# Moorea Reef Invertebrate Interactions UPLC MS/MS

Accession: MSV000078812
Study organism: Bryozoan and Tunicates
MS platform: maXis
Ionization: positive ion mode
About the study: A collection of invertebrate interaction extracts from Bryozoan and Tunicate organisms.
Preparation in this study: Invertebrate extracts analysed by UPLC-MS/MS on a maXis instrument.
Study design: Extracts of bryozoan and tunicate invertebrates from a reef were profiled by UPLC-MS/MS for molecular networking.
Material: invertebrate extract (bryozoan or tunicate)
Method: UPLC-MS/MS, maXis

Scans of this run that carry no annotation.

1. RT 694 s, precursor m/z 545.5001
m/z 123.119|27; 135.004|28; 135.020|20; 158.962|26; 163.940|20; 165.091|27; 174.094|24; 188.980|21; 251.091|18; 257.076|21; 259.022|23; 263.158|17; 271.985|27; 277.179|20; 298.904|16; 304.025|16; 350.818|31; 352.810|14; 370.833|15; 389.206|23; 398.315|15; 415.348|23; 422.889|21; 438.320|16; 441.361|19; 476.885|14; 479.129|17; 481.260|17; 485.265|17; 486.379|23; 503.329|15; 527.366|19; 542.463|17; 543.461|19; 543.485|14; 545.499|100

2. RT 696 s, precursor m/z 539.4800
m/z 118.081|41; 135.004|41; 158.962|100; 160.876|16; 161.171|20; 174.945|33; 185.228|27; 192.107|22; 199.988|34; 200.947|44; 221.122|31; 226.946|31; 237.105|31; 256.261|72; 257.265|18; 270.978|35; 273.252|22; 282.277|39; 283.258|28; 284.288|44; 300.257|16; 310.769|9; 311.289|28; 311.317|34; 312.297|25; 352.799|23; 357.052|25; 370.837|20; 395.130|15; 402.306|26; 466.870|20; 471.372|20; 495.289|29; 505.831|29; 537.380|36; 539.481|94

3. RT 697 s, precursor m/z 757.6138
m/z 135.001|15; 164.007|17; 183.047|15; 185.066|15; 192.077|17; 200.956|16; 226.765|14; 226.950|19; 243.947|15; 261.152|18; 265.957|14; 322.176|19; 333.157|19; 343.171|15; 354.973|20; 361.266|18; 362.925|29; 398.232|17; 430.910|27; 432.920|15; 444.878|15; 479.364|15; 488.236|19; 528.646|18; 593.541|16; 619.601|16; 620.531|15; 620.848|16; 625.496|20; 652.605|16; 687.436|20; 693.797|20; 715.991|15; 755.596|15; 755.685|20; 757.611|100

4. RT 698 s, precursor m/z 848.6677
m/z 133.097|34; 136.117|36; 158.964|35; 172.141|34; 175.150|58; 187.150|45; 190.174|36; 197.151|33; 211.148|37; 212.002|35; 226.952|71; 253.188|40; 255.206|37; 267.225|41; 270.982|39; 275.182|45; 306.235|37; 326.220|36; 334.287|45; 337.232|34; 346.262|34; 348.275|32; 366.894|33; 370.258|34; 387.309|36; 440.343|64; 441.345|35; 442.346|34; 453.160|36; 500.360|100; 501.368|34; 592.423|39; 617.537|38; 694.578|36; 766.453|33; 782.493|36

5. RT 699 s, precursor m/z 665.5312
m/z 113.868|11; 158.962|14; 173.080|11; 226.947|88; 240.119|10; 252.132|14; 256.977|10; 283.266|10; 284.270|9; 289.143|14; 293.083|9; 294.938|11; 311.295|36; 321.991|10; 323.187|12; 356.361|20; 362.923|35; 382.369|14; 412.911|13; 420.875|22; 422.881|10; 426.336|9; 430.914|29; 465.221|13; 467.971|12; 500.900|11; 502.869|13; 534.001|12; 551.338|11; 636.612|12; 658.395|11; 661.430|11; 662.610|30; 663.542|18; 663.603|26; 665.532|100

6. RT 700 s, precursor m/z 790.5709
m/z 158.962|17; 164.009|12; 184.070|45; 187.035|23; 212.152|18; 226.949|100; 227.961|16; 243.941|17; 246.108|14; 281.991|12; 294.935|18; 311.913|19; 325.053|14; 326.123|16; 362.286|13; 362.924|23; 396.899|13; 415.044|14; 430.920|27; 447.917|14; 542.922|20; 544.466|14; 566.891|13; 582.962|13; 615.009|12; 684.550|15; 721.654|13; 721.820|12; 731.496|35; 732.499|14; 742.583|13; 760.769|13; 770.858|14; 787.649|13; 788.626|14; 790.577|33

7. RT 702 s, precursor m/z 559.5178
m/z 107.041|15; 123.040|16; 123.112|13; 135.112|13; 158.966|13; 162.936|14; 216.922|30; 217.070|16; 218.920|12; 226.954|10; 230.932|11; 288.251|13; 290.152|17; 298.924|13; 305.163|16; 307.178|8; 311.295|14; 312.294|14; 353.161|12; 354.425|11; 357.130|8; 358.146|10; 377.256|10; 427.334|15; 430.250|16; 430.320|16; 433.354|17; 444.311|13; 489.396|15; 491.259|13; 511.199|15; 523.249|12; 541.360|13; 557.505|9; 557.590|9; 559.514|100

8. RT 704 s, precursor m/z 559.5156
m/z 123.046|8; 150.982|10; 158.959|13; 165.114|7; 181.105|6; 187.111|6; 216.920|8; 220.935|6; 221.151|9; 226.948|14; 230.941|9; 257.280|6; 260.953|8; 279.212|9; 279.987|8; 284.267|6; 284.978|8; 285.250|9; 287.084|9; 298.922|7; 333.277|7; 352.892|6; 359.899|8; 427.305|8; 445.344|7; 450.902|6; 453.160|8; 474.417|5; 500.308|9; 502.396|6; 503.320|7; 525.860|8; 535.081|5; 557.435|8; 557.481|10; 559.516|100

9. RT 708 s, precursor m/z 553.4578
m/z 149.058|17; 158.962|11; 162.941|16; 163.116|10; 165.137|12; 177.960|12; 216.924|9; 226.953|25; 261.098|13; 262.772|16; 268.223|14; 268.294|11; 281.004|11; 304.175|10; 307.221|9; 313.183|10; 320.900|13; 343.264|18; 357.150|19; 363.114|16; 375.247|12; 397.435|15; 417.138|15; 442.299|10; 455.790|14; 483.249|13; 486.279|15; 487.293|16; 543.911|13; 550.364|13; 550.630|20; 551.274|10; 551.350|16; 551.386|13; 551.853|10; 553.456|100

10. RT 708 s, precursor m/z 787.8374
m/z 111.119|29; 153.050|42; 158.965|55; 183.145|38; 184.072|43; 187.036|34; 205.057|35; 207.999|40; 218.918|32; 226.951|100; 227.956|29; 242.922|31; 243.939|28; 247.051|35; 263.078|35; 270.282|28; 270.976|29; 294.161|42; 309.992|30; 315.006|40; 339.182|28; 362.845|42; 362.924|43; 379.910|45; 430.949|35; 447.905|28; 465.201|32; 497.381|35; 519.273|28; 521.310|28; 533.000|33; 623.563|36; 686.968|31; 723.591|29; 732.513|35; 785.641|38

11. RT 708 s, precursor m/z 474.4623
m/z 116.049|29; 132.982|44; 135.002|73; 135.080|43; 136.004|28; 158.191|51; 158.966|52; 172.116|29; 173.128|32; 194.058|39; 200.945|50; 203.066|31; 204.073|46; 226.951|55; 233.925|56; 268.969|22; 269.985|19; 270.970|37; 272.983|39; 320.216|21; 362.928|37; 407.281|21; 417.175|34; 417.297|15; 425.270|18; 429.187|48; 434.884|31; 446.899|36; 471.114|31; 472.355|48; 474.460|100

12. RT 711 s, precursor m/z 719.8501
m/z 119.099|19; 120.090|15; 157.104|19; 158.967|17; 169.053|22; 184.077|31; 187.109|17; 200.959|20; 206.184|19; 207.958|20; 226.952|85; 227.178|20; 242.925|29; 243.941|16; 270.979|17; 275.163|16; 280.304|16; 285.220|15; 298.309|19; 317.131|20; 332.131|17; 339.283|16; 340.300|17; 340.355|15; 359.253|100; 360.262|20; 361.312|20; 362.928|28; 398.224|18; 405.192|18; 438.302|21; 460.292|15; 566.877|23; 643.582|15; 705.345|16; 709.641|15

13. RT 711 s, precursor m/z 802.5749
m/z 158.965|45; 184.070|22; 185.071|25; 206.015|27; 218.921|27; 222.900|29; 226.951|100; 256.257|28; 259.916|21; 270.979|27; 294.932|27; 352.896|23; 360.273|23; 362.923|70; 362.989|24; 363.352|25; 394.040|22; 430.969|29; 459.137|21; 461.899|22; 465.123|22; 465.231|24; 488.289|21; 488.408|22; 556.873|22; 566.892|21; 573.631|24; 622.613|27; 634.874|29; 642.604|22; 741.462|22; 742.513|23; 743.486|28; 745.464|22; 771.864|22; 800.573|27

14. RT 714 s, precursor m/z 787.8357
m/z 135.052|41; 146.910|47; 158.962|36; 184.070|57; 187.033|37; 188.038|46; 226.954|100; 243.946|44; 263.142|45; 309.999|51; 311.917|54; 356.346|36; 357.166|66; 362.929|45; 366.902|38; 379.916|39; 413.264|48; 430.916|80; 446.037|47; 446.885|51; 447.210|36; 447.896|42; 447.934|41; 448.907|53; 461.356|38; 465.213|37; 466.854|39; 518.570|41; 572.488|49; 581.417|49; 624.566|39; 731.498|90; 734.509|36; 784.639|45; 784.704|54; 785.521|39

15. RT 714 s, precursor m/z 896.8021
m/z 79.088|25; 187.041|28; 216.922|54; 218.917|27; 219.934|38; 221.128|30; 226.948|100; 233.080|28; 254.192|28; 259.013|27; 267.214|37; 278.210|38; 283.018|25; 336.944|32; 338.958|28; 342.866|25; 352.888|33; 362.926|36; 420.878|38; 430.928|53; 437.177|25; 488.873|25; 500.368|30; 608.899|27; 612.369|30; 624.836|48; 632.265|38; 719.850|30; 766.458|26; 771.632|26; 817.693|27; 832.575|54; 857.967|27; 893.875|42; 894.700|25; 895.140|27

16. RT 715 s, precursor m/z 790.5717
m/z 116.090|32; 122.095|26; 137.015|28; 158.962|25; 177.051|33; 186.123|37; 226.950|100; 228.957|26; 236.109|33; 243.942|25; 253.185|32; 257.029|26; 270.974|32; 294.931|26; 301.203|31; 372.248|26; 376.891|26; 378.773|27; 379.917|41; 430.921|29; 449.084|31; 449.915|26; 472.933|34; 607.502|28; 688.789|27; 725.473|28; 731.392|31; 731.500|59; 731.580|28; 732.494|36; 758.008|26; 764.132|26; 787.622|25; 788.398|28; 788.600|30; 790.572|36

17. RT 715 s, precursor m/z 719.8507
m/z 90.973|27; 109.105|25; 131.083|25; 145.105|28; 146.101|31; 158.963|28; 175.114|25; 195.099|25; 199.150|54; 201.166|53; 212.150|29; 222.933|29; 226.951|96; 243.943|59; 266.285|25; 279.268|28; 283.266|27; 307.019|28; 317.184|25; 345.860|30; 359.265|100; 360.264|27; 364.256|46; 365.270|28; 383.908|25; 388.297|30; 397.225|35; 400.900|26; 405.357|28; 423.242|39; 439.292|55; 442.332|29; 449.329|27; 547.326|25; 601.189|25; 717.444|48

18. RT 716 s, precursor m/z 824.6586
m/z 86.041|30; 134.999|25; 145.100|28; 147.122|27; 161.048|27; 184.066|51; 184.070|50; 201.157|28; 211.143|26; 226.948|100; 242.192|25; 250.168|50; 257.228|58; 258.223|29; 267.087|25; 274.248|32; 275.237|63; 283.246|26; 284.918|28; 292.257|32; 292.965|27; 297.091|26; 307.081|30; 352.895|34; 417.878|25; 430.911|47; 466.427|46; 467.429|40; 502.861|32; 580.593|26; 644.602|49; 645.599|43; 679.720|28; 807.895|32; 821.566|27; 821.668|25

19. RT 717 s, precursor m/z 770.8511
m/z 105.116|6; 140.049|6; 155.176|5; 158.965|22; 158.990|4; 184.073|25; 190.937|4; 199.145|5; 226.951|100; 227.011|5; 227.954|5; 256.261|7; 279.163|5; 294.937|24; 302.221|5; 303.853|6; 362.926|94; 363.931|7; 364.933|5; 430.913|33; 431.914|5; 437.183|5; 498.731|6; 498.902|11; 622.942|6; 633.481|5; 633.536|7; 662.434|5; 662.833|6; 703.630|5; 710.502|5; 714.503|5; 731.490|6; 767.492|10; 768.473|6; 768.768|6

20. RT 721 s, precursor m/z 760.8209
m/z 98.108|42; 158.965|39; 179.105|52; 184.073|78; 193.076|47; 207.952|36; 216.923|39; 217.139|57; 218.921|77; 226.948|100; 228.978|46; 267.138|46; 270.975|52; 294.932|38; 305.164|39; 349.958|40; 352.895|36; 354.900|74; 362.929|51; 369.195|46; 400.215|39; 401.932|38; 420.251|35; 430.905|36; 452.166|39; 513.289|77; 556.844|44; 601.539|56; 619.442|51; 627.597|48; 650.909|47; 661.548|42; 683.968|54; 691.437|48; 719.506|38; 720.555|40

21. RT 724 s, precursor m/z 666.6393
m/z 90.901|14; 132.987|14; 152.831|13; 158.959|13; 218.917|10; 223.099|11; 226.950|100; 227.951|12; 255.125|11; 257.035|10; 258.194|10; 261.895|9; 283.261|10; 294.930|12; 311.288|21; 312.314|9; 338.344|9; 339.348|11; 340.182|11; 355.040|11; 355.363|11; 356.350|12; 362.929|22; 366.902|17; 423.167|14; 430.915|19; 516.289|10; 566.872|10; 567.890|10; 570.524|12; 629.341|10; 663.380|10; 663.513|10; 663.608|19; 664.457|10; 666.638|46

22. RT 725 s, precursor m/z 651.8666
m/z 86.117|17; 146.036|22; 153.091|16; 158.961|35; 166.115|27; 175.954|12; 226.949|100; 242.923|23; 243.950|14; 294.942|14; 301.295|15; 311.286|34; 354.228|14; 362.923|14; 368.382|14; 369.187|18; 406.951|10; 452.347|15; 498.858|18; 519.503|12; 558.836|15; 574.812|13; 575.461|15; 604.640|11; 636.662|15; 648.556|14; 648.628|14; 648.683|10; 649.392|17; 649.443|15; 649.555|14; 649.620|13; 650.269|18

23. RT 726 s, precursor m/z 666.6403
m/z 125.058|27; 158.964|33; 195.076|18; 216.933|21; 226.949|100; 230.926|24; 238.946|16; 243.942|17; 256.961|22; 270.969|23; 294.933|35; 297.283|21; 311.287|35; 312.317|25; 320.066|17; 325.053|22; 329.240|20; 330.856|26; 338.325|22; 352.937|17; 353.154|16; 362.927|65; 393.297|22; 397.343|18; 425.264|17; 430.908|23; 498.898|38; 551.319|18; 552.346|20; 552.590|17; 597.307|23; 663.628|21; 663.774|17; 664.461|17; 664.625|17; 666.641|76

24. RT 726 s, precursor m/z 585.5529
m/z 108.957|17; 135.114|32; 150.833|24; 158.962|82; 174.937|17; 176.958|19; 202.994|31; 226.953|49; 230.926|29; 242.918|43; 257.172|18; 283.261|24; 284.304|29; 294.949|19; 298.928|19; 311.296|46; 312.293|21; 318.307|27; 319.071|21; 333.244|18; 371.365|24; 420.867|22; 424.854|18; 430.911|22; 470.241|19; 512.509|23; 518.506|20; 519.499|23; 526.494|29; 543.376|22; 550.283|18; 566.313|20; 570.490|21; 577.491|18; 583.527|32; 585.551|100

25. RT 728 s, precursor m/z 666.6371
m/z 156.982|13; 158.965|11; 158.985|16; 162.125|13; 216.924|13; 226.952|92; 227.023|11; 227.952|13; 251.122|11; 267.116|15; 284.270|19; 294.942|12; 308.254|14; 311.292|16; 312.325|13; 326.008|12; 329.246|14; 336.914|11; 338.336|11; 356.346|12; 362.927|31; 363.937|11; 397.248|13; 425.134|11; 430.913|25; 431.911|12; 439.204|11; 445.462|12; 501.452|15; 604.597|14; 638.763|12; 643.769|11; 663.612|21; 664.601|21; 664.638|14; 666.636|100

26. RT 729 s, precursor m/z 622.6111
m/z 51.003|5; 75.076|5; 107.058|7; 152.932|5; 161.902|4; 178.983|4; 189.084|5; 216.917|10; 218.086|5; 226.950|14; 227.959|4; 270.743|4; 270.977|6; 280.997|5; 281.204|4; 284.921|4; 286.912|5; 298.935|4; 311.292|28; 311.331|5; 312.297|12; 312.328|5; 313.303|5; 338.340|27; 351.926|6; 356.354|5; 411.264|4; 433.794|4; 469.302|5; 475.406|5; 503.236|4; 520.515|4; 553.311|5; 592.563|4; 620.591|4; 622.613|100

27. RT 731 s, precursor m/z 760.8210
m/z 149.848|34; 158.965|25; 184.073|53; 189.130|21; 216.924|34; 226.951|54; 227.954|29; 251.277|28; 268.985|23; 270.969|31; 271.975|21; 282.974|25; 354.880|25; 362.923|44; 401.270|27; 420.882|100; 424.170|24; 430.948|26; 434.888|26; 474.946|30; 481.326|23; 488.876|24; 493.109|38; 498.896|27; 503.865|29; 514.885|24; 553.274|26; 577.544|23; 583.524|28; 629.347|25; 660.842|24; 705.490|24; 747.763|22; 756.600|29; 756.726|24; 758.609|23

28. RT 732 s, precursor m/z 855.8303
m/z 107.971|26; 149.822|24; 176.160|32; 197.822|33; 211.134|26; 217.147|23; 226.950|100; 227.950|54; 237.148|29; 242.923|23; 271.149|24; 324.286|28; 362.926|40; 379.974|37; 406.952|26; 430.914|74; 440.339|29; 446.883|28; 447.909|28; 449.906|24; 465.209|23; 496.516|25; 498.921|23; 514.867|30; 515.897|28; 516.986|27; 522.531|25; 634.878|24; 702.854|24; 786.549|24; 788.527|40; 790.581|45; 800.472|24; 853.272|25; 853.771|28; 853.841|46

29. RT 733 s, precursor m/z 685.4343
m/z 52.953|16; 136.039|20; 145.976|16; 158.957|14; 160.959|12; 226.948|16; 226.984|14; 236.145|15; 251.242|15; 265.979|16; 266.158|14; 294.932|13; 311.279|14; 312.261|11; 313.278|15; 322.298|16; 329.255|16; 349.200|18; 356.361|18; 363.151|11; 367.905|12; 378.262|13; 379.110|17; 397.228|11; 415.073|12; 452.331|12; 465.213|15; 548.484|14; 619.531|14; 620.521|12; 655.749|15; 657.497|11; 683.390|14; 683.510|11; 683.620|21; 685.437|100

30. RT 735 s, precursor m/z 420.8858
m/z 140.084|20; 158.963|34; 187.043|19; 216.917|29; 218.053|18; 218.918|41; 226.949|35; 279.116|22; 291.712|13; 309.176|10; 333.193|26; 353.117|14; 353.266|24; 357.304|21; 363.276|6; 374.057|19; 381.308|15; 401.302|17; 402.258|25; 418.227|29; 418.402|15; 419.273|100; 419.314|23

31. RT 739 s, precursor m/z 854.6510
m/z 139.015|17; 158.962|23; 159.110|12; 185.158|13; 226.952|34; 228.951|14; 260.282|12; 265.198|14; 272.260|19; 294.935|21; 313.944|17; 324.218|13; 362.924|25; 378.907|25; 380.916|12; 420.892|12; 430.912|20; 435.182|12; 444.925|13; 447.902|15; 487.762|18; 503.378|14; 514.880|12; 522.527|22; 536.338|13; 566.903|14; 582.818|12; 599.088|15; 606.814|16; 610.917|15; 634.880|12; 765.759|12; 788.670|16; 790.573|20; 810.095|12; 854.648|100

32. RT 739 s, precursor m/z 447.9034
m/z 91.036|56; 102.895|64; 108.947|88; 123.084|86; 147.090|56; 155.920|64; 158.967|48; 174.932|48; 175.962|16; 178.986|92; 188.984|86; 190.981|62; 191.108|8; 197.076|56; 197.163|91; 218.921|59; 238.120|81; 243.938|58; 259.109|52; 261.024|58; 315.196|66; 319.224|72; 335.284|70; 336.163|11; 379.280|66; 387.239|100; 399.225|69; 411.813|31; 418.003|48; 445.239|34; 445.336|47; 446.325|66

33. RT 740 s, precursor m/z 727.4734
m/z 93.070|7; 106.955|10; 109.103|6; 129.073|8; 157.082|9; 158.964|14; 159.964|7; 198.974|6; 272.746|6; 306.266|6; 406.949|7; 430.909|6; 458.877|6; 465.205|7; 478.307|7; 483.209|7; 569.162|7; 570.876|7; 591.310|6; 591.495|100; 592.499|62; 592.561|6; 593.323|7; 593.499|17; 596.899|6; 635.299|8; 659.590|6; 661.957|10; 685.175|7; 685.432|18; 686.433|27; 686.519|7; 688.438|6; 725.352|7; 725.426|6; 725.679|8

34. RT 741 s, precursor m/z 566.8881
m/z 44.999|7; 51.052|5; 59.949|6; 72.008|4; 158.964|41; 159.969|5; 160.964|6; 169.084|6; 174.028|4; 178.991|5; 213.996|7; 221.838|6; 226.789|6; 226.816|5; 226.849|11; 226.950|100; 227.736|4; 227.958|8; 228.953|5; 269.129|5; 283.255|5; 284.300|5; 294.952|6; 311.290|5; 330.896|4; 361.194|6; 362.932|4; 367.886|6; 430.911|6; 436.898|5; 561.811|4; 562.241|6; 563.404|4; 564.422|4; 564.629|5; 565.339|5

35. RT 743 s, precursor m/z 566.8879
m/z 90.977|7; 110.886|8; 158.965|22; 159.962|6; 183.117|6; 197.079|5; 208.785|8; 225.819|4; 226.950|100; 226.986|5; 227.948|11; 229.782|7; 259.028|7; 283.265|8; 284.295|11; 298.921|5; 311.296|4; 312.328|7; 326.173|5; 340.354|5; 366.917|5; 419.277|4; 434.900|6; 477.306|5; 477.498|4; 496.312|8; 527.206|4; 533.348|5; 545.878|7; 551.557|5; 563.387|4; 564.364|9; 564.376|7; 565.247|5; 565.333|4; 565.383|7

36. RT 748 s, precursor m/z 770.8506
m/z 108.087|5; 117.936|7; 158.962|14; 184.073|28; 226.951|100; 227.955|6; 256.262|7; 285.933|5; 294.939|12; 295.954|5; 301.206|5; 302.204|6; 306.148|6; 307.217|5; 360.307|7; 362.163|5; 362.928|60; 363.923|11; 364.927|6; 365.004|8; 367.322|5; 379.909|5; 430.913|37; 431.915|5; 432.909|7; 437.185|5; 453.961|5; 465.218|5; 511.124|5; 544.903|5; 566.885|9; 623.369|5; 702.459|5; 732.516|7; 767.670|5; 768.751|5

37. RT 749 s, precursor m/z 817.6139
m/z 107.967|47; 133.102|39; 184.069|42; 199.151|39; 226.947|100; 227.950|34; 244.924|52; 270.966|33; 362.921|38; 363.929|55; 404.936|46; 406.945|35; 430.913|62; 431.919|54; 456.342|52; 463.311|32; 474.959|48; 485.301|67; 498.904|40; 509.048|41; 525.851|33; 537.403|35; 542.330|42; 566.887|40; 591.499|41; 592.510|38; 634.522|38; 634.858|35; 660.832|35; 690.522|43; 746.519|34; 746.568|37; 756.552|42; 758.544|32; 815.585|33; 815.657|42

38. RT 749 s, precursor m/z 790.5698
m/z 130.165|32; 148.988|32; 158.966|59; 184.068|32; 219.100|31; 226.950|100; 227.890|34; 271.234|37; 283.178|38; 310.917|36; 337.938|34; 343.179|32; 344.241|34; 362.941|48; 380.909|33; 381.324|36; 421.035|38; 430.944|30; 434.901|38; 448.903|32; 481.357|35; 498.893|35; 505.876|35; 591.489|38; 670.619|32; 725.481|34; 730.547|35; 731.493|53; 732.496|91; 733.506|30; 735.646|32; 787.574|32; 787.641|55; 788.620|50; 788.693|30; 790.580|37

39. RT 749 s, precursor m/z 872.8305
m/z 136.104|25; 209.130|22; 226.160|37; 226.947|100; 242.929|23; 270.976|24; 338.340|22; 362.918|40; 363.944|22; 406.948|21; 430.909|60; 453.271|22; 466.222|22; 466.918|25; 489.323|26; 501.760|20; 591.492|19; 601.188|22; 604.847|19; 613.230|37; 613.496|27; 634.880|23; 703.571|20; 703.862|20; 734.940|20; 737.163|19; 739.444|25; 744.488|19; 773.595|33; 783.601|19; 806.584|20; 807.934|23; 808.585|19; 857.839|22; 868.849|22; 870.685|21

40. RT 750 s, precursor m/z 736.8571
m/z 164.081|22; 184.074|31; 226.947|100; 227.167|22; 228.869|23; 253.072|74; 265.114|39; 271.081|59; 271.870|26; 294.946|21; 312.764|21; 361.281|23; 362.940|33; 363.956|21; 365.947|22; 383.211|43; 384.202|24; 401.936|20; 423.065|20; 430.910|45; 460.938|20; 465.230|22; 498.904|32; 516.547|22; 532.866|21; 545.033|21; 567.919|24; 570.948|26; 599.547|20; 634.862|41; 669.538|22; 705.504|21; 733.490|25; 733.587|22; 733.652|22; 734.514|41
